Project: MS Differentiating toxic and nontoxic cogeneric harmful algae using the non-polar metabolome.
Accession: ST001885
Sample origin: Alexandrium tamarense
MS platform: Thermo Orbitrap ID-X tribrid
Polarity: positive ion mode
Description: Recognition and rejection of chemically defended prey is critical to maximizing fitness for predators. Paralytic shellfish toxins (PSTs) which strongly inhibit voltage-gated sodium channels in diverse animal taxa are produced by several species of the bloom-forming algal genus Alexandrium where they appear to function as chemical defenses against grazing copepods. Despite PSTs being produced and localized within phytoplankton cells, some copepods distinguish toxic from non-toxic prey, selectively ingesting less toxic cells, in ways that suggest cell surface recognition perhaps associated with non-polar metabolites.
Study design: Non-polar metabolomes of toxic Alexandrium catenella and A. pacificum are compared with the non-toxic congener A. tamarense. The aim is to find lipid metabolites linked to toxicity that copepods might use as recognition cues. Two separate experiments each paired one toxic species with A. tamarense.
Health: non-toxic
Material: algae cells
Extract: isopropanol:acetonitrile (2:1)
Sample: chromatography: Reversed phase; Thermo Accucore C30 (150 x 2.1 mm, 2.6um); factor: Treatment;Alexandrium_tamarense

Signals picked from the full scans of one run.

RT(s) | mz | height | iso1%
447 | 996.801 | 1.3e6 | -
447 | 1381.380 | 1.2e6 | -
447 | 173.449 | 1.1e6 | -
447 | 971.710 | 8.1e5 | 53
447 | 961.668 | 5.8e5 | 60
447 | 866.781 | 4.7e5 | -
447 | 1889.460 | 4.4e5 | 97
447 | 1811.413 | 4.4e5 | -
447 | 1571.993 | 4.1e5 | -
447 | 1421.452 | 3.6e5 | -
448 | 1018.786 | 3.5e6 | 74
448 | 958.786 | 2.8e6 | 53
448 | 1106.839 | 7.3e5 | -
448 | 893.663 | 6.3e5 | 73
448 | 1380.404 | 4.2e5 | -
448 | 361.222 | 4.1e5 | -
448 | 1865.454 | 1.2e6 | 74
448 | 1572.997 | 9.0e5 | -
448 | 982.786 | 6.3e5 | -
448 | 969.763 | 5.7e5 | -
448 | 1871.415 | 4.4e5 | -
448 | 876.708 | 3.7e5 | -
448 | 448.327 | 3.5e5 | -
449 | 1544.093 | 2.3e6 | 125
449 | 815.547 | 2.2e6 | 48
449 | 1449.173 | 1.1e6 | 114
449 | 1409.939 | 7.1e5 | 92
449 | 810.697 | 7.0e5 | 69
449 | 898.784 | 6.1e5 | -
449 | 904.729 | 5.9e5 | -
449 | 1431.921 | 3.5e5 | -
450 | 1068.802 | 3.1e6 | 89
450 | 1076.864 | 3.0e6 | 91
450 | 1026.848 | 2.7e6 | 83
450 | 970.786 | 1.8e6 | 89
450 | 1570.109 | 1.2e6 | 127
450 | 816.699 | 1.1e6 | -
450 | 738.661 | 8.0e5 | 33
450 | 1107.842 | 6.4e5 | 42
450 | 902.652 | 6.0e5 | 65
450 | 1430.999 | 5.1e5 | 102
450 | 916.667 | 4.6e5 | -
450 | 1916.477 | 4.1e5 | 88
450 | 787.704 | 3.3e5 | -
450 | 947.710 | 2.7e6 | 76
450 | 1020.801 | 1.7e6 | 82
450 | 764.677 | 1.4e6 | 38
450 | 1013.699 | 4.3e5 | -
451 | 717.561 | 5.7e5 | 50
451 | 1591.175 | 5.6e5 | 105
451 | 734.587 | 1.4e6 | 56
451 | 937.870 | 6.1e5 | 68
452 | 894.755 | 3.4e6 | 75
452 | 976.833 | 1.6e6 | -
452 | 836.749 | 1.1e6 | 63
452 | 923.854 | 7.8e5 | 53
452 | 1720.367 | 6.0e5 | -
452 | 887.653 | 4.5e5 | 83
452 | 978.840 | 4.5e5 | -
452 | 922.786 | 9.5e5 | 83
452 | 1770.384 | 7.0e5 | 132
452 | 1842.463 | 6.9e5 | -
452 | 910.750 | 3.3e5 | 75
453 | 1470.077 | 2.6e6 | 72
453 | 945.774 | 2.3e6 | -
453 | 962.817 | 2.3e6 | -
453 | 1765.428 | 2.0e6 | 88
453 | 1444.061 | 1.2e6 | 86
453 | 864.765 | 1.1e6 | 63
453 | 1815.444 | 1.0e6 | 110
453 | 1292.405 | 9.3e5 | 47
453 | 1791.442 | 7.6e5 | 95
453 | 1822.407 | 5.7e5 | -
453 | 1847.419 | 5.6e5 | 37
453 | 1658.161 | 4.6e5 | -
453 | 934.843 | 4.5e5 | -
453 | 937.669 | 4.3e5 | 91
453 | 908.771 | 3.9e5 | 67
453 | 1796.397 | 3.6e5 | 117
453 | 1559.200 | 3.3e5 | 73
453 | 980.770 | 1.5e6 | 54
453 | 1695.356 | 1.0e6 | 78
453 | 972.802 | 1.0e6 | -
453 | 1291.406 | 6.8e5 | -
453 | 1495.471 | 5.6e5 | 91
453 | 1290.406 | 5.2e5 | -
453 | 900.797 | 4.9e5 | -
453 | 1466.419 | 3.9e5 | 80
454 | 1689.397 | 1.7e6 | 136
454 | 1639.380 | 1.4e6 | 74
454 | 846.754 | 1.3e6 | 57
454 | 1451.402 | 1.1e6 | 134
454 | 1475.199 | 6.3e5 | 70
454 | 545.457 | 5.4e5 | -
454 | 1044.801 | 4.8e5 | 79
454 | 1843.467 | 4.6e5 | -
454 | 832.739 | 4.6e5 | 79
454 | 811.622 | 4.5e5 | -
455 | 904.739 | 2.7e6 | 60
455 | 818.713 | 1.8e6 | -
455 | 1094.817 | 1.7e6 | 88
455 | 1563.351 | 1.4e6 | 110
455 | 1501.216 | 1.1e6 | 114
455 | 944.772 | 1.0e6 | -
455 | 848.734 | 9.7e5 | 54
455 | 1739.413 | 8.5e5 | 148
455 | 1568.306 | 6.8e5 | 99
455 | 1744.368 | 6.3e5 | 112
455 | 898.786 | 2.3e6 | 65
455 | 819.648 | 1.5e6 | 65
455 | 1618.322 | 1.3e6 | 114
455 | 1694.353 | 1.2e6 | -
455 | 1644.336 | 7.9e5 | 85
455 | 1593.310 | 4.5e5 | 77
455 | 913.651 | 4.3e5 | 43
455 | 1714.401 | 3.4e5 | -
456 | 868.739 | 2.9e6 | 77
456 | 1613.366 | 2.2e6 | 117
456 | 1663.382 | 1.4e6 | 95
456 | 828.708 | 1.1e6 | 57
456 | 896.770 | 1.1e6 | -
456 | 802.692 | 1.0e6 | 60
456 | 897.774 | 1.0e6 | -
456 | 898.750 | 8.7e5 | 84
456 | 861.637 | 6.8e5 | -
456 | 1587.351 | 6.7e5 | 106
456 | 1668.337 | 6.7e5 | 113
456 | 495.441 | 6.2e5 | -
456 | 1020.823 | 6.1e5 | 64
456 | 1637.366 | 5.1e5 | 155
456 | 1108.854 | 5.1e5 | 94
456 | 750.559 | 4.6e5 | -
456 | 883.756 | 4.3e5 | -
456 | 1642.322 | 4.3e5 | -
456 | 882.755 | 4.2e5 | -
456 | 752.677 | 3.6e5 | -
456 | 954.755 | 1.8e6 | 92
456 | 866.781 | 7.6e5 | 53
456 | 1605.190 | 6.7e5 | 94
456 | 1721.372 | 6.3e5 | -
456 | 726.661 | 5.7e5 | -
456 | 464.373 | 4.7e5 | -
457 | 995.789 | 1.9e6 | 35
457 | 1459.168 | 1.1e6 | 107
457 | 832.697 | 6.9e5 | -
457 | 1902.208 | 4.9e5 | -
457 | 1715.412 | 1.1e6 | 115
457 | 1742.431 | 7.5e5 | -
457 | 1434.156 | 5.7e5 | 77
458 | 870.755 | 2.9e6 | -
458 | 1722.382 | 9.2e5 | -
458 | 1527.088 | 6.6e5 | 93
458 | 1672.176 | 5.5e5 | 112
458 | 900.744 | 5.0e5 | 80
458 | 872.764 | 4.5e5 | -
458 | 1558.130 | 3.8e5 | 133
458 | 736.718 | 3.5e5 | -
458 | 1515.231 | 1.6e6 | 101
458 | 1724.391 | 6.4e5 | 61
458 | 1489.216 | 6.0e5 | 87
458 | 863.653 | 3.9e5 | 47
458 | 823.823 | 3.7e5 | -
458 | 547.472 | 3.4e5 | -
459 | 1767.444 | 1.7e6 | 133
459 | 971.789 | 1.4e6 | -
459 | 1817.459 | 1.1e6 | 116
459 | 1772.399 | 9.6e5 | 112
459 | 1741.425 | 9.2e5 | -
459 | 934.786 | 5.7e5 | 79
459 | 338.342 | 5.2e5 | -
459 | 1822.416 | 4.8e5 | 139
459 | 965.682 | 4.7e5 | 69
459 | 1159.872 | 4.6e5 | -
459 | 1843.475 | 4.4e5 | 122
459 | 963.683 | 4.2e5 | 60
459 | 1455.032 | 1.8e6 | 78
459 | 948.801 | 1.4e6 | 69
459 | 970.787 | 1.1e6 | -
459 | 1020.802 | 1.0e6 | -
459 | 1458.077 | 8.2e5 | 90
459 | 1052.864 | 7.4e5 | -
459 | 913.668 | 6.7e5 | 77
459 | 1496.093 | 5.0e5 | 128
459 | 1075.772 | 4.8e5 | -
459 | 1140.895 | 3.9e5 | 62
459 | 1798.413 | 3.3e5 | -
460 | 1485.097 | 8.3e5 | 37
460 | 1697.372 | 6.1e5 | 82
460 | 1484.093 | 5.0e5 | -
460 | 778.692 | 4.9e5 | 53
461 | 1120.833 | 3.2e6 | 82
461 | 772.649 | 2.3e6 | 54
461 | 1132.854 | 2.0e6 | 84
461 | 479.392 | 1.5e6 | -
461 | 930.755 | 8.3e5 | 75
461 | 1569.489 | 4.9e5 | 95
461 | 413.266 | 4.8e5 | -
461 | 1747.386 | 3.7e5 | 144
461 | 1692.416 | 8.1e5 | -
461 | 1364.424 | 6.0e5 | 110
